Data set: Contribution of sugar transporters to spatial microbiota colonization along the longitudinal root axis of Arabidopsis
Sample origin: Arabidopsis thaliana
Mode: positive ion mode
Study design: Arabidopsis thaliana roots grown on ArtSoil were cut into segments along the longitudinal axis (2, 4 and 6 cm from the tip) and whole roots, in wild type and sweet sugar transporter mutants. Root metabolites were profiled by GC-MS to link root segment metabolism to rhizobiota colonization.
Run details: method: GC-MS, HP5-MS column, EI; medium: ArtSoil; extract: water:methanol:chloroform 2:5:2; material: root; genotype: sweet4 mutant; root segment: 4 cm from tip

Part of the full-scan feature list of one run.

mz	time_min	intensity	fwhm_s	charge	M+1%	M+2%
144.0	13.26	1.8e3	3	-	-	-
151.0	13.26	1.5e3	2	-	-	-
140.0	13.26	1.3e3	3	-	-	-
154.0	13.26	6.2e3	2	-	-	-
63.0	13.26	2.6e3	3	-	-	-
185.0	13.26	2.5e3	3	-	-	-
153.0	13.26	2.3e3	3	-	-	-
99.0	13.26	2.3e3	3	-	-	-
90.0	13.26	1.9e3	3	-	-	-
176.0	13.27	1.3e3	4	-	-	-
93.0	13.27	3.2e3	3	-	-	-
91.0	13.27	2.8e3	3	-	-	-
174.1	13.27	8.4e3	2	-	-	-
257.0	13.30	2.2e3	2	-	-	-
172.0	13.34	1.4e3	2	-	-	-
392.2	13.35	3.7e3	2	1	40	20
89.0	13.35	3.6e3	3	-	-	-
302.1	13.35	3.1e3	2	1	33	12
276.1	13.35	1.7e3	2	-	-	-
271.2	13.37	2.3e3	1	1	22	-
295.0	13.38	2.0e3	2	1	30	14
351.2	13.39	1.7e3	2	1	39	-
305.1	13.39	1.4e3	2	-	-	-
217.0	13.41	6.8e3	2	-	-	-
205.1	13.41	8.1e3	2	1	25	-
394.1	13.41	2.3e3	2	-	-	-
189.0	13.41	1.9e3	3	-	-	-
218.0	13.42	1.8e3	2	-	-	-
319.1	13.42	1.5e3	2	-	-	-
161.1	13.42	4.3e3	2	1	16	-
88.0	13.42	2.4e3	3	-	-	-
333.1	13.42	1.8e3	2	-	-	-
116.0	13.42	1.1e4	2	-	-	-
101.0	13.42	4.2e3	3	-	-	-
104.0	13.42	2.4e3	2	-	-	-
145.0	13.42	1.4e3	3	-	-	-
259.1	13.48	9.2e3	2	1	22	14
231.1	13.48	4.4e3	4	-	-	-
349.1	13.48	6.7e3	2	1	36	21
187.0	13.50	1.8e3	3	-	-	-
171.1	13.50	1.1e4	2	-	-	-
186.1	13.50	4.3e3	2	-	-	-
243.1	13.51	1.1e4	2	-	-	-
307.1	13.51	9.2e3	2	1	29	15
189.0	13.51	6.8e3	2	-	-	-
293.1	13.51	6.5e3	2	-	-	-
335.1	13.51	4.2e3	2	1	25	-
305.1	13.51	3.5e3	2	-	-	-
294.1	13.51	2.9e3	2	1	33	15
306.1	13.51	2.6e3	2	-	-	-
511.3	13.51	2.2e3	2	1	37	28
117.0	13.52	1.1e4	5	-	-	-
319.1	13.52	8.0e3	2	-	-	-
394.2	13.52	8.0e3	2	1	40	18
334.1	13.52	7.4e3	2	-	-	-
221.1	13.52	4.9e3	2	1	23	-
320.1	13.52	3.1e3	2	-	-	-
277.1	13.52	2.8e3	2	-	-	-
421.1	13.52	1.4e3	2	-	-	-
321.1	13.52	1.4e3	2	-	-	-
393.1	13.52	3.3e3	4	-	-	-
266.0	13.52	2.1e3	2	-	-	-
322.1	13.52	2.1e3	2	1	33	21
331.0	13.52	1.6e3	2	-	-	-
211.0	13.53	4.3e3	4	-	-	-
370.1	13.53	4.3e3	2	1	28	15
387.1	13.53	3.0e3	1	1	32	-
328.1	13.53	2.7e3	1	-	-	-
341.1	13.53	2.3e3	3	-	-	-
373.0	13.53	1.8e3	2	1	36	19
241.0	13.53	1.7e3	1	-	-	-
225.0	13.53	1.4e3	2	-	-	-
315.1	13.53	6.7e3	2	1	26	-
445.2	13.53	4.7e3	1	1	38	18
256.0	13.53	2.6e3	2	-	-	-
314.0	13.53	1.5e3	1	-	-	-
284.9	13.53	1.4e3	2	1	28	23
392.2	13.55	5.7e3	2	-	-	-
302.1	13.55	7.8e3	2	-	-	-
276.1	13.55	3.4e3	2	-	-	-
70.0	13.55	3.0e3	3	-	-	-
90.0	13.55	2.4e3	2	-	-	-
214.0	13.55	2.3e3	2	-	-	-
362.2	13.56	1.1e4	2	1	33	16
273.1	13.56	1.1e4	1	1	31	13
132.0	13.56	1.1e4	2	-	-	-
142.1	13.56	1.1e4	2	-	-	-
188.1	13.56	9.5e3	2	-	-	-
216.1	13.56	8.3e3	2	-	-	-
146.1	13.56	8.3e3	2	-	-	-
83.0	13.56	8.1e3	2	-	-	-
228.1	13.56	8.0e3	2	-	-	-
344.2	13.56	7.3e3	2	-	-	-
84.0	13.56	7.2e3	2	-	-	-
140.0	13.56	6.7e3	2	-	-	-
272.1	13.56	5.7e3	2	-	-	-
113.0	13.56	5.6e3	3	-	-	-
172.0	13.56	5.4e3	2	-	-	-
112.0	13.56	5.2e3	2	-	-	-
102.0	13.56	4.2e3	3	-	-	-
61.0	13.56	4.1e3	2	-	-	-
85.0	13.56	3.1e3	3	-	-	-
202.1	13.56	3.0e3	2	-	-	-
174.0	13.56	3.0e3	2	-	-	-
153.0	13.56	2.9e3	2	-	-	-
118.0	13.56	2.3e3	5	-	-	-
212.0	13.56	1.8e3	2	-	-	-
161.0	13.56	1.7e3	3	-	-	-
175.0	13.56	1.7e3	4	-	-	-
111.0	13.56	1.6e3	3	-	-	-
329.1	13.56	1.6e3	2	-	-	-
68.0	13.56	1.4e3	3	-	-	-
151.0	13.56	1.4e3	5	-	-	-
95.0	13.56	1.3e3	5	-	-	-
72.1	13.56	9.9e3	2	-	-	-
101.0	13.56	8.4e3	4	-	-	-
76.0	13.56	7.8e3	4	-	-	-
244.1	13.56	6.8e3	2	-	-	-
154.1	13.56	6.1e3	2	-	-	-
173.1	13.56	5.8e3	2	-	-	-
258.1	13.56	5.8e3	2	-	-	-
291.1	13.56	4.7e3	2	-	-	-
144.0	13.56	4.5e3	2	-	-	-
89.0	13.56	4.4e3	3	-	-	-
86.0	13.56	3.4e3	2	-	-	-
135.0	13.56	3.3e3	5	-	-	-
98.0	13.56	3.0e3	2	-	-	-
303.1	13.56	2.7e3	2	-	-	-
167.0	13.56	2.6e3	2	-	-	-
213.0	13.56	2.4e3	2	-	-	-
183.0	13.56	2.3e3	2	-	-	-
200.0	13.56	2.3e3	2	-	-	-
190.0	13.56	2.1e3	2	-	-	-
160.0	13.56	1.6e3	2	-	-	-
162.0	13.56	1.6e3	2	-	-	-
82.0	13.56	1.5e3	3	-	-	-
170.0	13.56	1.4e3	2	-	-	-
304.0	13.56	1.3e3	2	-	-	-
187.0	13.56	1.3e3	2	-	-	-
231.1	13.56	4.9e3	2	-	-	-
150.0	13.56	4.0e3	3	-	-	-
99.0	13.56	3.1e3	3	-	-	-
141.0	13.56	2.6e3	2	-	-	-
143.0	13.57	4.9e3	2	-	-	-
345.2	13.57	3.6e3	2	-	-	-
119.0	13.57	2.7e3	4	-	-	-
81.0	13.57	2.0e3	3	-	-	-
239.0	13.57	1.3e3	2	-	-	-
201.0	13.57	1.3e3	2	-	-	-
169.0	13.57	6.1e3	2	-	-	-
243.1	13.57	6.0e3	2	-	-	-
163.0	13.57	3.0e3	4	-	-	-
317.1	13.57	2.8e3	2	-	-	-
318.1	13.57	2.3e3	2	-	-	-
177.0	13.57	2.2e3	2	-	-	-
215.1	13.57	2.4e3	2	-	-	-
346.1	13.57	2.2e3	4	-	-	-
271.1	13.57	1.6e3	2	-	-	-
332.0	13.57	1.3e3	3	-	-	-
255.0	13.58	2.2e3	3	-	-	-
331.1	13.58	4.0e3	3	-	-	-
253.0	13.59	7.0e3	2	-	-	-
254.0	13.59	2.4e3	1	-	-	-
309.1	13.59	4.0e3	2	1	30	14
307.1	13.62	2.8e3	2	1	34	-
333.1	13.62	2.6e3	2	1	32	21
277.1	13.62	1.6e3	2	-	-	-
185.0	13.68	1.7e3	2	-	-	-
151.0	13.68	1.4e3	3	-	-	-
317.1	13.68	6.7e3	2	1	35	16
152.0	13.68	2.9e3	2	-	-	-
111.0	13.68	1.4e3	3	-	-	-
201.1	13.68	5.2e3	2	1	17	-
221.0	13.68	4.7e3	2	1	25	12
247.1	13.68	3.7e3	3	1	23	19
251.1	13.68	3.4e3	1	-	-	-
66.9	13.68	2.4e3	21	-	-	-
140.0	13.68	1.5e3	2	-	-	-
193.0	13.68	1.5e3	2	-	-	-
220.0	13.68	1.4e3	2	-	-	-
199.0	13.69	1.7e3	3	-	-	-
299.0	13.69	2.8e3	3	1	31	-
257.1	13.69	2.4e3	3	-	-	-
188.0	13.70	2.7e3	2	-	-	-
174.0	13.72	1.3e3	5	-	-	-
307.1	13.74	4.3e3	2	-	-	-
276.1	13.74	2.1e3	2	-	-	-
219.0	13.74	2.1e3	2	-	-	-
331.1	13.74	2.0e3	2	-	-	-
277.1	13.74	2.8e3	2	-	-	-
308.1	13.74	1.5e3	2	-	-	-
205.1	13.74	4.8e3	2	-	-	-
189.0	13.74	3.9e3	2	-	-	-
333.1	13.74	3.1e3	2	-	-	-
204.0	13.74	3.1e3	3	-	-	-
334.0	13.74	1.3e3	2	-	-	-
305.1	13.74	4.4e3	2	1	32	-
295.0	13.75	1.3e3	2	-	-	-
206.0	13.75	1.3e3	3	-	-	-
66.9	13.79	2.0e3	4	-	-	-
121.0	13.82	4.2e3	2	-	-	-
91.0	13.82	2.8e3	3	-	-	-
214.0	13.82	5.4e3	2	1	24	-
120.0	13.82	4.0e3	2	-	-	-
93.0	13.82	2.0e3	3	-	-	-
65.0	13.82	1.3e3	3	-	-	-
128.0	13.84	9.8e3	2	-	-	-
172.1	13.84	2.6e3	2	-	-	-
218.1	13.84	2.0e3	3	-	-	-
259.1	13.84	1.6e3	2	-	-	-
186.0	13.84	1.5e3	2	-	-	-
68.0	13.84	1.3e3	3	-	-	-
244.1	13.84	8.2e3	2	1	26	14
258.1	13.84	4.2e3	2	-	-	-
82.0	13.84	1.9e3	2	-	-	-
154.0	13.84	1.5e3	2	-	-	-
392.2	13.85	3.5e3	4	1	32	-
156.0	13.85	2.0e3	3	-	-	-
219.0	13.85	1.5e3	2	-	-	-
346.1	13.85	1.3e3	2	-	-	-
276.1	13.85	1.8e3	3	-	-	-
302.1	13.86	2.8e3	4	-	-	-
206.0	13.86	1.4e3	3	-	-	-
205.0	13.86	3.5e3	2	-	-	-
66.8	13.86	2.1e3	4	-	-	-
356.0	13.88	2.1e3	2	-	-	-
355.0	13.89	4.8e3	2	-	-	-
281.0	13.89	3.7e3	2	1	30	23
341.0	13.89	3.4e3	2	-	-	-
400.9	13.89	1.3e3	2	-	-	-
429.1	13.89	8.6e3	2	-	-	-
221.0	13.89	5.2e3	2	1	25	19
430.1	13.89	4.2e3	2	-	-	-
431.1	13.89	2.6e3	2	1	31	17
341.9	13.89	1.5e3	2	-	-	-
224.1	13.90	1.7e3	2	-	-	-
209.0	13.91	1.5e3	5	-	-	-
118.0	13.92	3.4e3	3	-	-	-
270.0	13.92	1.6e3	2	-	-	-
246.1	13.92	2.9e3	1	-	-	-
299.0	13.92	2.6e3	2	1	33	20
357.1	13.92	2.1e3	4	1	33	-
305.1	13.92	1.4e3	2	-	-	-
227.0	13.92	1.8e3	2	-	-	-
315.1	13.92	1.4e3	2	-	-	-
140.0	13.94	1.8e3	2	-	-	-
193.0	13.95	2.1e3	3	-	-	-
199.0	13.96	1.8e3	5	-	-	-
142.0	13.97	2.6e3	3	-	-	-
217.1	13.97	5.9e3	5	-	-	-
174.1	13.97	1.6e3	3	-	-	-
191.1	13.97	8.3e3	2	1	21	-
146.1	13.97	3.7e3	1	-	-	-
256.1	13.99	1.6e3	2	-	-	-
157.0	13.99	2.8e3	2	-	-	-
292.1	13.99	3.4e3	2	-	-	-
333.1	14.00	4.9e3	2	1	31	19
219.0	14.00	1.7e3	4	-	-	-
143.0	14.00	3.7e3	3	-	-	-
171.0	14.00	1.5e3	3	-	-	-
223.0	14.00	1.3e3	2	-	-	-
305.1	14.01	8.2e3	2	1	33	21
129.0	14.01	6.8e3	3	-	-	-
231.1	14.01	4.9e3	2	-	-	-
67.0	14.01	4.8e3	2	-	-	-
285.0	14.01	3.0e3	2	1	29	-
185.0	14.01	3.0e3	2	-	-	-
319.1	14.01	2.6e3	2	1	35	22
259.0	14.01	2.5e3	2	1	25	-
222.0	14.01	1.9e3	3	-	-	-
163.0	14.01	1.8e3	2	-	-	-
245.0	14.01	1.7e3	2	-	-	-
190.0	14.01	1.7e3	2	-	-	-
141.0	14.01	1.3e3	3	-	-	-
133.0	14.01	9.6e3	3	-	-	-
465.2	14.01	9.3e3	2	1	39	23
183.0	14.01	8.2e3	2	-	-	-
257.0	14.01	7.4e3	2	1	30	-
221.1	14.01	5.7e3	3	-	-	-
303.1	14.01	2.8e3	2	1	33	-
229.1	14.01	2.4e3	2	-	-	-
189.0	14.01	2.2e3	4	-	-	-
111.0	14.01	1.8e3	2	-	-	-
99.0	14.01	1.5e3	3	-	-	-
94.9	14.01	1.4e3	3	-	-	-
151.0	14.01	1.3e3	3	-	-	-
115.0	14.01	3.4e3	3	-	-	-
215.0	14.01	2.3e3	2	-	-	-
301.0	14.01	2.0e3	2	-	-	-
232.0	14.01	1.4e3	2	-	-	-
242.2	14.07	4.9e3	2	-	-	-
243.1	14.07	2.0e3	2	-	-	-
81.0	14.07	1.5e3	3	-	-	-
160.1	14.08	8.7e3	2	-	-	-
116.0	14.08	3.5e3	3	-	-	-
262.1	14.08	1.9e3	2	-	-	-
346.2	14.08	2.9e3	2	-	-	-
161.0	14.08	2.3e3	2	-	-	-
201.1	14.08	2.3e3	2	-	-	-
256.1	14.08	2.1e3	2	-	-	-
132.0	14.08	9.3e3	2	-	-	-
129.0	14.08	8.4e3	2	-	-	-
145.0	14.08	5.3e3	2	-	-	-
257.1	14.08	2.0e3	2	-	-	-
144.0	14.08	1.7e3	2	-	-	-
98.0	14.08	1.7e3	3	-	-	-
159.0	14.08	1.3e3	3	-	-	-
95.0	14.09	1.4e3	3	-	-	-
300.1	14.09	1.4e3	2	-	-	-
154.0	14.09	1.3e3	2	-	-	-
217.1	14.09	1.0e4	2	-	-	-
218.1	14.09	3.6e3	3	-	-	-
204.0	14.09	2.9e3	4	-	-	-
156.0	14.09	1.3e3	5	-	-	-
165.0	14.10	1.4e3	3	-	-	-
193.0	14.10	2.4e3	3	-	-	-
119.0	14.10	3.9e3	3	-	-	-
192.0	14.10	1.7e3	3	-	-	-
224.1	14.11	1.1e4	2	1	19	10
194.1	14.11	4.4e3	2	-	-	-
191.0	14.11	3.5e3	4	-	-	-
91.0	14.11	2.6e3	4	-	-	-
178.0	14.11	2.2e3	2	-	-	-
111.0	14.11	1.4e3	3	-	-	-
179.0	14.11	3.4e3	2	-	-	-
189.0	14.11	2.4e3	4	-	-	-
143.0	14.11	2.3e3	8	-	-	-
305.1	14.11	2.3e3	3	-	-	-
333.1	14.12	7.0e3	2	1	29	14
219.1	14.12	2.7e3	3	-	-	-
293.1	14.12	2.5e3	2	-	-	-
231.0	14.12	1.6e3	3	-	-	-
292.1	14.12	7.0e3	2	-	-	-
174.1	14.20	2.1e3	2	-	-	-
316.0	14.20	1.9e3	2	-	-	-
173.0	14.20	1.5e3	2	-	-	-
254.1	14.22	2.0e3	1	-	-	-
379.2	14.26	1.9e3	2	-	-	-
146.1	14.27	6.5e3	9	-	-	-
83.0	14.28	2.2e3	5	-	-	-
248.1	14.28	2.0e3	2	-	-	-
113.0	14.28	3.3e3	2	-	-	-
244.1	14.28	3.2e3	2	-	-	-
102.0	14.28	2.5e3	3	-	-	-
200.0	14.28	2.4e3	2	-	-	-
304.1	14.28	1.8e3	2	-	-	-
233.0	14.28	1.8e3	2	-	-	-
259.0	14.28	1.6e3	2	-	-	-
159.9	14.28	1.6e3	3	-	-	-
256.0	14.28	1.4e3	2	-	-	-
177.0	14.28	1.4e3	3	-	-	-
143.0	14.28	1.1e4	2	1	17	20
101.0	14.28	7.3e3	2	-	-	-
189.0	14.28	6.8e3	2	-	-	-
72.1	14.28	6.4e3	3	-	-	-
116.0	14.28	6.1e3	3	-	-	-
172.1	14.28	6.0e3	2	-	-	-
176.0	14.28	5.9e3	2	-	-	-
191.0	14.28	5.2e3	3	-	-	-
204.1	14.28	4.8e3	3	-	-	-
156.1	14.28	4.7e3	2	-	-	-
205.0	14.28	4.4e3	3	-	-	-
230.1	14.28	4.1e3	2	-	-	-
232.0	14.28	3.7e3	2	-	-	-
288.1	14.28	3.5e3	2	-	-	-
163.0	14.28	3.5e3	2	1	17	22
258.0	14.28	3.5e3	2	-	-	-
119.0	14.28	3.4e3	2	-	-	-
188.0	14.28	3.2e3	2	-	-	-
135.0	14.28	3.2e3	3	-	-	-
61.0	14.28	2.6e3	3	-	-	-
99.0	14.28	2.5e3	2	-	-	-
228.0	14.28	2.3e3	2	-	-	-
272.0	14.28	2.2e3	2	-	-	-
203.0	14.28	2.0e3	3	-	-	-
422.1	14.28	1.9e3	2	1	37	21
234.0	14.28	1.8e3	2	-	-	-
192.0	14.28	1.6e3	3	-	-	-
261.0	14.28	1.5e3	2	-	-	-
185.0	14.28	1.5e3	3	-	-	-
113.9	14.28	1.5e3	2	-	-	-
186.0	14.28	1.4e3	2	-	-	-
206.0	14.28	1.4e3	3	-	-	-
111.0	14.28	1.4e3	3	-	-	-
242.0	14.28	1.4e3	2	-	-	-
187.0	14.28	1.3e3	2	-	-	-
289.1	14.28	1.3e3	3	-	-	-
217.1	14.29	9.6e3	3	-	-	-
247.1	14.29	7.0e3	2	-	-	-
218.1	14.29	4.4e3	3	-	-	-
264.1	14.29	4.1e3	2	-	-	-
257.1	14.29	3.5e3	2	-	-	-
214.1	14.29	3.3e3	2	-	-	-
190.1	14.29	2.8e3	2	-	-	-
215.1	14.29	2.7e3	2	-	-	-
216.0	14.29	2.4e3	2	-	-	-
229.0	14.29	2.0e3	2	-	-	-
347.1	14.29	1.9e3	2	-	-	-
406.1	14.29	1.8e3	2	1	39	23
378.1	14.29	1.5e3	2	-	-	-
